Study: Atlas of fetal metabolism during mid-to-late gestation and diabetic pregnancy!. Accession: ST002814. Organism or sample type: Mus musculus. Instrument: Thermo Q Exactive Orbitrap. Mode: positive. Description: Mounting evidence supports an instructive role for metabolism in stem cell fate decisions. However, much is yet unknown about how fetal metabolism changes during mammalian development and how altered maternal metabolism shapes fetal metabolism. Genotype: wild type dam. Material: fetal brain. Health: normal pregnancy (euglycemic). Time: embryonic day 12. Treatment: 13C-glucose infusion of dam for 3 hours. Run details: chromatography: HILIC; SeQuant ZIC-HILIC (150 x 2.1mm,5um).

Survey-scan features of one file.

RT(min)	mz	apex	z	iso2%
12.28	204.1223	3.6e4	-	-
12.28	231.0683	3.6e4	-	-
12.28	212.1388	3.2e4	-	-
12.28	289.0521	3.0e4	-	-
12.28	266.0775	2.4e4	-	-
12.28	249.0662	1.9e4	-	-
12.28	267.0578	1.9e4	-	-
12.28	150.0578	1.0e4	-	-
12.28	177.0541	7.6e3	-	-
12.34	191.0760	2.5e5	1	-
12.34	147.1299	1.4e5	1	-
12.34	212.1260	1.4e5	1	-
12.34	147.1171	1.3e5	-	-
12.34	315.1987	9.3e4	-	-
12.34	185.0680	6.3e4	-	-
12.34	315.1863	5.3e4	-	-
12.34	337.1806	5.0e4	-	-
12.34	251.1340	4.8e4	-	-
12.34	267.1117	4.3e4	-	-
12.34	359.1627	3.9e4	-	-
12.34	210.1078	3.8e4	-	-
12.34	226.0852	3.4e4	-	-
12.34	423.1810	3.2e4	-	-
12.34	399.1428	3.1e4	-	-
12.34	267.0704	3.0e4	-	-
12.34	331.1635	2.7e4	-	-
12.34	337.1681	2.6e4	-	-
12.34	207.0501	2.3e4	-	-
12.34	363.0446	1.7e4	-	-
12.34	225.0892	1.6e4	-	-
12.34	225.0511	1.2e4	-	-
12.40	147.0996	9.5e4	-	-
12.40	147.1237	7.8e4	-	-
12.40	147.1201	6.9e4	-	-
12.40	147.1354	4.9e4	-	-
12.40	147.0968	4.2e4	-	-
12.40	317.2169	4.0e4	-	-
12.40	340.1880	3.5e4	-	-
12.40	212.0686	2.2e4	-	-
12.40	207.0912	2.0e4	-	-
12.40	413.1628	1.9e4	-	-
12.40	130.1018	1.9e4	-	-
12.40	658.2478	1.9e4	-	-
12.40	260.1706	1.8e4	-	-
12.40	173.1087	1.3e4	-	-
12.40	468.2416	1.3e4	-	-
12.40	256.1744	1.0e4	-	-
12.40	353.2054	9.5e3	-	-
12.40	621.5667	8.8e3	-	-
12.40	300.1932	8.5e3	-	-
12.40	447.0311	6.6e3	-	-
12.45	191.1019	1.6e5	1	-
12.45	490.1633	1.6e5	1	-
12.45	212.0858	1.4e5	-	-
12.45	129.1019	7.8e4	-	-
12.45	212.0724	5.8e4	-	-
12.45	276.1946	5.2e4	1	-
12.45	512.1456	4.8e4	1	-
12.45	212.1189	3.8e4	1	-
12.45	322.2310	3.2e4	-	-
12.45	204.1336	3.1e4	-	-
12.45	212.0772	2.9e4	-	-
12.45	636.2535	2.4e4	-	-
12.45	186.1230	2.4e4	-	-
12.45	262.0493	2.2e4	-	-
12.45	112.0756	2.1e4	-	-
12.45	171.1370	1.9e4	-	-
12.45	413.2110	1.6e4	-	-
12.45	195.0644	1.2e4	-	-
12.45	150.0756	1.2e4	-	-
12.45	262.1426	1.1e4	-	-
12.45	285.0681	1.1e4	-	-
12.45	142.1222	1.0e4	-	-
12.45	279.1003	9.9e3	-	-
12.45	225.1222	9.9e3	-	-
12.45	226.1067	9.8e3	-	-
12.45	534.1263	9.4e3	-	-
12.45	274.2727	8.2e3	-	-
12.51	304.0648	2.8e5	1	-
12.51	147.0655	2.4e5	1	-
12.51	660.1701	2.0e5	1	-
12.51	212.1292	1.6e5	1	-
12.51	212.0606	1.5e5	1	-
12.51	339.1018	1.4e5	1	-
12.51	84.0811	1.2e5	-	-
12.51	212.1045	1.0e5	-	-
12.51	789.2484	1.0e5	-	-
12.51	213.0935	8.8e4	-	-
12.51	276.0700	8.2e4	-	-
12.51	687.1083	5.6e4	-	-
12.51	286.0545	5.6e4	-	-
12.51	194.0440	5.3e4	-	-
12.51	212.0537	5.2e4	-	-
12.51	147.1376	4.7e4	-	-
12.51	212.1147	4.3e4	-	-
12.51	258.0597	4.3e4	-	-
12.51	216.6309	4.2e4	-	-
12.51	326.0886	3.2e4	-	-
12.51	367.1328	3.1e4	-	-
12.51	506.1271	3.0e4	-	-
